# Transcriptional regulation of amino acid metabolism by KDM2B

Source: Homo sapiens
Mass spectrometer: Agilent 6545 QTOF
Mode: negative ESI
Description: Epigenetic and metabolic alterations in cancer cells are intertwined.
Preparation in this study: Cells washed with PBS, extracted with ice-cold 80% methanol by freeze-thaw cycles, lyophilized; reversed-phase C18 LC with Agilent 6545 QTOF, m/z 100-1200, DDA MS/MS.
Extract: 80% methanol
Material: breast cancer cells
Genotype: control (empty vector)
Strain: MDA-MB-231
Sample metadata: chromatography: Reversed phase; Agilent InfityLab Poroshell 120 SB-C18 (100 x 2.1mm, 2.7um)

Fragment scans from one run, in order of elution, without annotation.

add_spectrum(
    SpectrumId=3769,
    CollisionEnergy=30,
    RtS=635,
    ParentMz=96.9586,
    mz_values=np.array([96.958,79.956,78.957]),
    intensity_values=np.array([100,5,71])
)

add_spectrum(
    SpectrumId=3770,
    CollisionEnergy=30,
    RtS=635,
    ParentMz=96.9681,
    mz_values=np.array([79.956,78.957]),
    intensity_values=np.array([4,100])
)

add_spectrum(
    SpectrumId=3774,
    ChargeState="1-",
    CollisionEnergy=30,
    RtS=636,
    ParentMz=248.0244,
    mz_values=np.array([228.990,226.995,221.024,220.030,219.027,218.031,217.035,209.002,206.988,203.015,202.020,201.021,198.998,188.997,182.988,180.988,178.993,176.997,175.019,174.024,173.027,131.012,130.015,118.992,115.020,112.985,103.000,92.995]),
    intensity_values=np.array([31,19,6,13,40,71,21,8,14,56,100,11,6,14,10,8,10,21,44,70,13,20,10,16,6,16,6,6])
)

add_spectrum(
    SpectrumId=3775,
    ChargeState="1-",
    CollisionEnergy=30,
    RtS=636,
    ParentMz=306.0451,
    mz_values=np.array([289.033,288.034,287.039,266.988,263.035,262.039,261.040,245.023,244.026,223.000,220.983,218.031,201.013,181.008,175.019,174.024,173.027,154.992,131.012,130.017]),
    intensity_values=np.array([21,72,23,6,8,22,5,7,13,4,6,4,4,7,100,97,14,4,16,12])
)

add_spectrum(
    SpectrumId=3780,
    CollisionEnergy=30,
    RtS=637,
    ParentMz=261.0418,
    mz_values=np.array([261.040,244.026,243.031,218.031,217.033,131.012,130.017,129.020]),
    intensity_values=np.array([11,9,9,27,17,62,100,25])
)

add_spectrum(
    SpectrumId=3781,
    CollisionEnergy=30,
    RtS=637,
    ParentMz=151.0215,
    mz_values=np.array([131.012,105.016,104.019]),
    intensity_values=np.array([14,100,15])
)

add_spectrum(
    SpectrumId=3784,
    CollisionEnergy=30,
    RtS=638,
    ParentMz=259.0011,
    mz_values=np.array([242.036,241.038,238.992,218.987,217.033,216.038,215.042,198.982,198.148,195.004,174.997,154.991,146.937,131.012,130.017,129.020,128.024,102.947,71.900,62.987,59.012]),
    intensity_values=np.array([16,5,10,8,18,25,5,6,17,8,100,22,18,7,69,98,22,5,6,6,34])
)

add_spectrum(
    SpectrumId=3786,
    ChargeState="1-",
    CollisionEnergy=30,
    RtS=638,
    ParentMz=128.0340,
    mz_values=np.array([128.035,112.582,94.923,68.822]),
    intensity_values=np.array([100,25,26,21])
)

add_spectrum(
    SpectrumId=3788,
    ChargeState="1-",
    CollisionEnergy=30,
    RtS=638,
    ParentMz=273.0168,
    mz_values=np.array([252.990,232.982,229.145,212.996,208.887,204.991,192.990,189.014,180.988,169.007,166.992,164.996,149.001,142.991,130.015,129.020,92.995]),
    intensity_values=np.array([21,80,15,32,8,19,30,50,10,100,18,10,15,14,26,25,12])
)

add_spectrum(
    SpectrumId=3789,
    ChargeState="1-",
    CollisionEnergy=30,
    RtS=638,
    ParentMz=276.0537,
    mz_values=np.array([276.055,258.046,256.983,254.987,244.029,236.997,233.042,232.047,231.048,216.991,212.996,192.990,145.028,144.031,131.012,130.017,129.020]),
    intensity_values=np.array([10,7,4,5,5,5,15,27,6,6,9,48,47,34,100,71,6])
)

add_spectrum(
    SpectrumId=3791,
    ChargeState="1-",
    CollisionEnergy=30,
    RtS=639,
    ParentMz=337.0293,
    mz_values=np.array([291.898,276.988,257.003,252.990,236.997,232.986,213.013,209.005,204.988,193.008,186.997,173.001,166.992,146.937]),
    intensity_values=np.array([8,8,18,29,10,100,64,11,22,43,18,9,18,8])
)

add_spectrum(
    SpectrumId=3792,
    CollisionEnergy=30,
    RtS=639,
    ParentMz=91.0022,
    mz_values=np.array([58.073,55.671]),
    intensity_values=np.array([92,100])
)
